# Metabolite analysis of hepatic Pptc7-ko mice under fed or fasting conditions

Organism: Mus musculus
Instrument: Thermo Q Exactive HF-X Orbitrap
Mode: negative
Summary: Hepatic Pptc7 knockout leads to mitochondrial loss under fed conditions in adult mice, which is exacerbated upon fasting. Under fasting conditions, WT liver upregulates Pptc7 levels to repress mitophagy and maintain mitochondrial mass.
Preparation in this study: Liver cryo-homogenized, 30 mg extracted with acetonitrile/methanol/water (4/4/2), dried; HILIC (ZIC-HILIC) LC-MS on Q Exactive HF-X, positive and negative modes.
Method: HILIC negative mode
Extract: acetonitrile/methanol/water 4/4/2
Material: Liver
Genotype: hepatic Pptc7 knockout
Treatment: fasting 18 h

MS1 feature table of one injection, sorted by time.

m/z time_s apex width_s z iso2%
146.907 54 2.6e6 11 - -
236.059 54 2.1e6 8 1 -
148.906 54 1.1e6 11 - -
90.001 54 9.7e5 4 - -
353.160 54 8.5e5 3 - -
311.061 54 9.2e5 4 - -
314.035 54 7.2e5 2 - -
171.011 54 5.8e5 7 - -
186.051 54 5.4e5 4 - -
159.102 55 1.3e6 15 - -
349.983 55 6.7e5 9 - -
362.164 55 5.9e5 22 - -
393.065 55 5.8e5 3 - -
188.002 55 5.4e5 3 - -
119.946 56 6.1e5 70 - -
146.850 57 7.8e5 6 - -
134.894 57 6.6e5 5 - -
163.060 57 3.7e6 4 - -
244.897 57 2.3e6 4 - -
351.219 57 1.3e6 34 1 -
125.035 57 7.8e5 4 - -
231.943 57 7.1e5 5 - -
360.130 58 4.9e6 3 1 -
333.111 58 2.5e6 4 1 33
340.140 58 1.4e6 3 1 -
236.004 58 9.0e5 3 - -
140.908 58 6.1e5 11 - -
296.803 58 5.6e5 3 - -
308.011 58 3.0e6 3 - -
124.990 59 2.8e6 7 - -
213.043 59 6.7e5 5 - -
239.165 60 1.2e6 17 1 -
257.176 61 2.4e6 20 1 -
205.035 61 2.7e6 35 1 -
242.176 61 1.7e6 16 1 -
185.118 61 1.0e6 13 - -
531.300 61 1.0e6 6 1 -
217.017 61 9.3e5 5 - -
187.133 61 9.2e5 10 - -
222.080 61 8.1e5 6 - -
243.196 61 5.2e5 7 - -
135.044 62 3.7e6 13 1 -
177.040 62 2.7e6 4 - -
255.160 62 2.1e6 10 1 -
213.149 62 1.2e6 12 - -
243.102 62 1.1e6 6 - -
268.031 62 1.1e6 13 - -
114.019 62 1.1e6 5 - -
143.070 62 5.7e5 22 - -
137.035 62 8.5e5 5 - -
149.060 62 5.8e5 11 - -
232.961 63 5.2e5 5 - -
510.253 64 3.4e6 9 1 -
244.028 64 5.2e5 6 - -
497.277 65 2.8e6 16 - -
349.202 65 1.3e6 18 - -
356.103 65 1.3e6 5 - -
244.897 65 1.1e6 4 - -
233.012 65 9.1e5 4 - -
359.078 65 6.2e5 5 - -
243.044 65 1.3e6 11 - -
251.015 65 9.8e5 6 - -
296.082 65 6.2e5 5 - -
73.028 66 1.3e6 32 - -
80.964 66 1.4e6 7 - -
773.533 67 1.4e6 6 1 -
494.258 67 9.6e5 11 - -
359.186 67 5.7e5 10 - -
771.517 67 5.4e5 5 1 -
304.078 67 4.6e6 8 1 -
313.931 67 9.0e5 40 - -
407.280 67 5.9e5 28 - -
301.104 68 1.9e6 8 1 -
745.503 68 1.6e6 6 1 -
164.038 69 2.5e6 13 1 -
166.050 69 6.4e5 10 - -
99.008 69 1.5e6 7 - -
277.059 69 1.1e6 5 - -
430.835 69 6.1e5 35 - -
248.079 70 3.3e6 9 1 -
474.853 70 1.0e6 49 - -
336.909 70 9.9e5 53 - -
171.011 70 9.2e5 9 - -
186.113 70 8.3e5 22 - -
364.180 70 7.2e5 18 - -
345.207 70 6.6e5 12 - -
284.055 70 6.2e5 6 - -
201.113 70 5.9e5 10 - -
619.289 71 4.8e6 32 1 -
94.980 71 2.8e6 47 - -
370.868 71 2.4e6 36 - -
308.100 71 2.3e6 8 1 -
85.003 71 1.8e6 12 - -
311.074 71 1.2e6 9 - -
167.931 72 1.3e6 6 - -
169.928 72 5.3e5 5 - -
115.003 73 2.4e6 11 - -
500.286 73 6.6e5 14 - -
132.867 73 6.0e5 14 - -
135.049 73 5.9e5 9 - -
208.064 73 5.3e5 18 - -
209.045 73 5.2e5 30 - -
129.018 73 3.8e6 19 - -
147.946 73 8.2e5 37 - -
85.003 74 1.7e6 6 - -
85.028 75 8.3e5 15 - -
117.055 75 1.1e6 6 - -
126.904 76 4.3e6 5 - -
195.935 79 1.4e6 5 - -
95.933 79 1.0e6 5 - -
111.956 79 7.3e5 5 - -
206.012 79 5.6e5 18 - -
208.856 79 5.3e5 7 - -
75.008 81 5.8e5 52 - -
135.970 82 2.5e6 16 - -
85.003 82 1.9e6 19 - -
93.008 82 1.4e6 43 - -
125.899 82 7.6e5 49 - -
235.953 83 2.9e6 43 - -
99.008 83 1.7e6 29 - -
116.024 83 1.6e6 48 - -
594.272 83 9.9e5 19 - -
91.029 83 9.4e5 12 - -
435.861 83 8.1e5 37 - -
293.945 83 7.1e5 35 - -
371.868 83 6.4e5 36 - -
136.990 83 1.3e6 50 - -
512.838 85 6.0e5 30 - -
140.968 85 3.7e6 11 - -
79.956 86 6.1e5 14 - -
294.005 86 5.2e5 4 - -
232.961 86 1.8e6 8 - -
572.805 86 5.2e5 29 - -
234.928 88 5.6e5 36 - -
123.901 90 1.9e6 43 - -
116.024 90 1.5e6 13 - -
175.017 90 8.3e5 12 - -
375.894 90 6.0e5 53 - -
115.039 90 1.8e6 33 - -
91.029 91 9.0e5 5 - -
227.067 91 4.9e6 16 1 -
94.980 91 2.6e6 13 - -
150.022 91 1.2e6 15 - -
263.044 92 7.0e5 9 - -
194.049 92 2.3e6 20 1 -
580.292 92 2.2e6 18 1 -
287.088 92 1.8e6 9 1 -
447.134 92 1.2e6 13 - -
181.994 93 8.2e5 7 - -
279.995 93 1.5e6 5 - -
159.964 95 6.1e5 22 - -
147.962 95 6.0e5 10 - -
162.939 96 2.9e6 6 - -
243.899 96 9.5e5 7 - -
401.898 96 1.4e6 5 - -
209.948 96 1.2e6 5 1 19
417.873 96 9.0e5 5 - -
231.943 97 2.8e6 5 - -
161.913 97 2.7e6 5 - -
583.267 97 2.1e6 5 1 7
316.921 97 2.0e6 5 - -
599.263 97 1.4e6 6 1 -
212.908 97 1.2e6 6 - -
597.247 97 7.7e5 5 1 -
486.876 97 7.4e5 5 - -
248.893 97 6.6e5 5 - -
332.895 97 6.2e5 5 - -
198.904 97 5.8e5 6 - -
502.850 97 5.8e5 5 - -
668.245 97 5.5e5 5 1 -
124.983 97 9.9e5 5 - -
134.894 97 8.8e5 8 - -
176.923 97 5.5e5 8 - -
214.906 97 5.4e5 6 - -
150.920 98 6.1e5 7 - -
500.286 100 1.7e6 7 - -
263.044 100 6.5e5 5 - -
227.997 102 1.3e6 6 - -
151.006 102 1.1e6 11 - -
116.933 103 2.3e6 48 - -
232.961 103 7.0e5 6 - -
449.150 104 3.2e6 9 1 -
286.041 104 6.1e5 94 - -
494.258 104 5.5e5 18 1 -
85.003 104 1.6e6 6 - -
208.047 104 1.0e6 10 - -
84.950 105 3.0e6 40 - -
516.288 105 2.6e6 9 - -
130.930 105 6.2e5 19 - -
254.101 106 6.4e5 23 - -
123.901 106 1.6e6 10 - -
99.008 107 2.0e6 10 - -
206.012 107 5.5e5 13 - -
114.935 108 4.7e6 48 - -
337.039 108 2.5e6 5 1 -
407.280 108 8.2e5 8 1 -
80.964 109 6.5e5 9 - -
504.268 109 6.6e5 14 - -
157.962 110 7.8e5 6 - -
72.992 111 1.8e6 11 - -
